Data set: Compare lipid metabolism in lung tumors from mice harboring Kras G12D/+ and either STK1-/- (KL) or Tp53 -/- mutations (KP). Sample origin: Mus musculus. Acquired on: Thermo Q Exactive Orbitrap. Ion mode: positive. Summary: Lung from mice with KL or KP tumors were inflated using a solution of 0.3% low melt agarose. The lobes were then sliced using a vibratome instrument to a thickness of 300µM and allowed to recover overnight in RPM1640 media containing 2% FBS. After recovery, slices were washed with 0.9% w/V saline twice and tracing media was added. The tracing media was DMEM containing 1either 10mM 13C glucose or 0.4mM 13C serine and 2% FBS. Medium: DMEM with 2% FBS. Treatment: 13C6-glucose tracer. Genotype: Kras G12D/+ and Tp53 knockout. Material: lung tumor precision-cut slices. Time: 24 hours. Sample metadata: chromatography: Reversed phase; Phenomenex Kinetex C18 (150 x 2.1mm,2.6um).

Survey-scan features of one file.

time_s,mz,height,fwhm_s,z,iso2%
836,860.797,1.1e6,15,-,-
836,692.655,2.7e6,6,1,14
836,934.835,1.3e6,13,-,-
836,549.488,1.2e6,48,-,-
836,801.657,1.1e6,4,-,-
836,826.744,9.8e5,5,-,-
837,953.827,5.7e6,23,-,-
837,688.587,4.2e6,6,1,15
837,948.742,1.5e6,14,-,-
837,938.819,1.3e6,12,-,-
837,807.763,1.2e6,18,-,-
837,876.646,1.2e6,6,1,-
837,872.638,1.1e6,18,-,-
837,799.703,8.6e5,5,-,-
837,847.725,8.4e5,4,-,-
837,891.727,7.2e5,16,-,-
837,760.619,7.0e5,10,-,-
837,822.730,6.5e6,6,1,51
837,632.634,4.4e6,5,1,23
837,935.838,1.8e6,16,-,-
837,936.840,1.7e6,14,-,-
837,886.858,1.4e6,14,-,-
837,804.721,1.3e6,5,1,58
837,714.603,1.2e6,8,-,-
837,651.649,1.1e6,5,-,-
837,852.684,1.1e6,10,1,-
838,691.597,1.7e6,6,1,-
838,834.790,1.6e6,19,1,-
838,799.748,1.1e6,12,-,-
838,798.682,6.6e5,14,-,-
838,965.912,6.4e5,5,-,-
838,941.858,1.2e6,17,1,-
839,918.695,4.7e6,7,1,24
839,971.789,2.7e6,23,-,-
839,642.618,2.5e6,6,-,-
839,806.760,2.3e6,19,-,-
839,650.646,2.2e6,4,-,-
839,615.580,7.7e5,7,-,-
839,856.675,7.6e5,6,-,-
839,923.713,6.7e5,7,-,-
839,715.607,6.3e5,4,-,-
839,827.725,6.2e5,5,-,-
839,773.653,7.2e6,6,1,12
839,660.629,3.5e6,6,1,14
839,667.598,2.9e6,6,1,-
839,798.746,2.4e6,14,-,-
839,933.832,1.6e6,11,-,-
839,632.561,1.5e6,14,-,-
839,963.906,1.0e6,14,1,-
839,887.862,1.0e6,8,-,-
839,630.597,7.9e5,4,-,-
839,656.561,7.3e5,12,-,-
839,852.647,6.9e5,9,-,-
839,957.820,6.8e5,5,-,-
839,860.695,6.6e5,7,-,-
839,838.785,6.6e5,4,-,-
840,629.550,5.1e6,5,1,12
840,802.669,1.9e6,8,1,-
840,626.572,1.1e6,8,1,-
840,686.573,6.6e5,4,-,-
840,664.588,4.7e6,7,1,11
840,636.558,1.2e6,6,1,-
840,643.622,1.1e6,6,-,-
840,949.745,1.1e6,10,-,-
840,614.576,1.0e6,6,-,-
841,681.618,6.3e6,6,1,14
841,838.712,4.6e6,6,1,-
841,845.737,3.3e6,6,1,-
841,921.706,1.3e6,7,-,-
841,784.622,9.2e5,13,1,-
841,826.721,1.6e6,5,-,-
841,610.613,9.5e5,6,-,-
841,591.535,9.3e5,4,1,-
842,894.694,2.1e6,10,1,-
842,825.733,1.8e6,8,-,-
842,799.669,1.3e6,6,1,-
842,897.705,1.0e6,9,1,-
843,654.639,1.8e6,6,1,-
843,622.577,1.6e6,5,1,-
843,828.744,1.4e6,11,-,-
843,838.632,6.8e5,7,1,-
843,821.722,6.5e6,14,-,-
843,831.753,1.8e6,8,1,77
844,843.161,8.5e5,5,1,-
844,587.540,6.4e5,4,-,-
844,718.641,1.7e6,16,1,-
844,568.566,1.3e6,6,1,-
844,899.712,7.3e5,8,-,-
845,853.655,2.1e6,8,1,-
845,829.745,2.0e6,8,1,-
845,827.740,1.6e6,8,-,-
845,1656.408,1.5e6,6,1,66
845,876.660,9.3e5,14,-,-
845,830.718,6.8e5,8,-,-
846,717.637,5.4e6,17,-,-
846,636.629,1.4e6,5,1,-
847,863.697,4.5e6,7,1,17
847,633.564,8.9e5,4,-,-
848,1244.220,7.4e5,3,1,-
848,681.659,7.3e5,5,-,-
848,644.595,3.9e6,5,1,-
848,586.592,1.4e6,5,1,-
848,880.678,9.9e5,6,-,-
848,680.655,7.6e5,4,-,-
848,615.535,6.3e5,6,-,-
849,834.637,8.4e5,5,1,-
849,782.760,1.6e6,9,-,-
849,647.561,8.9e5,6,-,-
850,654.666,2.9e6,6,-,-
850,906.260,2.1e6,5,1,80
850,556.538,2.0e6,4,1,-
850,1270.235,1.9e6,5,1,59
850,677.655,1.9e6,5,1,-
850,1292.218,1.4e6,5,1,64
851,636.656,2.0e6,5,-,-
851,554.523,1.3e6,6,-,-
851,1503.365,7.8e5,10,1,83
852,570.546,4.7e6,6,1,11
852,818.664,2.4e6,10,1,25
852,1553.382,2.2e6,7,1,74
852,1303.295,1.8e6,5,1,51
852,653.646,1.1e6,7,-,-
852,1325.277,1.1e6,6,1,53
852,1558.409,6.4e5,5,1,78
852,612.608,5.3e6,6,1,14
852,707.677,3.8e6,8,1,15
852,622.578,2.3e6,7,1,-
852,821.674,1.3e6,7,-,-
853,686.585,3.2e6,6,1,23
853,706.682,8.1e5,9,-,-
854,553.519,3.0e6,6,-,-
854,1576.367,2.4e6,8,1,56
854,777.729,1.1e6,20,-,-
854,779.735,8.1e5,23,-,-
854,692.666,7.0e5,6,1,-
854,1525.346,7.0e5,6,-,-
854,652.642,2.8e6,7,-,-
854,1507.378,6.4e5,11,-,-
855,828.684,9.0e5,12,-,-
855,635.635,6.9e5,7,-,-
855,776.725,6.4e5,20,-,-
855,802.632,5.8e6,9,1,19
855,814.713,3.5e6,6,-,-
855,953.800,8.3e5,14,1,-
856,1575.363,2.1e6,13,-,-
856,845.683,7.0e6,14,1,52
856,903.763,1.9e6,12,-,-
856,824.746,1.6e6,5,1,37
856,775.722,1.3e6,8,-,-
856,853.753,1.0e6,10,-,-
856,934.813,1.0e6,11,1,-
856,781.742,7.1e5,16,-,-
856,866.662,6.7e5,14,-,-
856,1028.863,6.3e5,29,-,-
856,1270.159,6.2e5,3,-,-
857,671.575,4.3e6,17,1,-
857,652.659,1.5e6,6,1,-
857,773.715,1.3e6,16,-,-
857,783.763,7.2e5,24,-,-
857,943.715,3.4e6,18,1,-
857,847.732,1.9e6,12,1,92
857,622.537,1.8e6,5,1,-
857,600.555,1.1e6,6,-,-
857,952.797,1.1e6,10,-,-
857,905.759,6.7e5,12,-,-
858,766.692,6.1e6,21,1,-
858,840.708,5.9e6,12,-,-
858,932.806,4.2e6,24,1,-
858,619.527,1.7e6,6,1,-
858,852.684,1.7e6,9,-,-
858,851.746,1.6e6,9,-,-
858,964.807,1.3e6,9,1,30
858,597.545,9.7e5,5,1,-
858,858.737,8.8e5,5,1,-
858,965.912,6.6e5,27,-,-
858,943.749,6.5e5,9,-,-
858,1003.843,2.8e6,16,1,41
859,1315.203,7.0e5,10,1,-
859,853.688,1.0e6,9,-,-
859,848.673,8.4e5,10,1,-
859,855.760,7.6e5,12,-,-
860,753.428,3.3e6,6,1,-
860,902.760,3.1e6,13,-,-
860,577.518,3.1e6,7,1,-
860,848.693,2.0e6,14,1,-
860,850.630,8.3e5,6,-,-
860,960.896,7.3e5,24,-,-
861,847.756,1.1e6,10,1,-
861,889.726,1.0e6,15,-,-
861,887.779,1.0e6,15,-,-
861,774.719,8.8e5,19,-,-
861,913.763,8.2e5,20,-,-
861,654.649,7.7e5,13,-,-
861,632.570,6.3e5,6,-,-
861,937.761,6.2e5,9,-,-
861,867.730,2.9e6,9,1,-
861,628.551,6.8e5,8,-,-
862,832.734,1.7e6,6,1,-
862,601.519,1.6e6,19,-,-
862,904.767,7.0e5,14,-,-
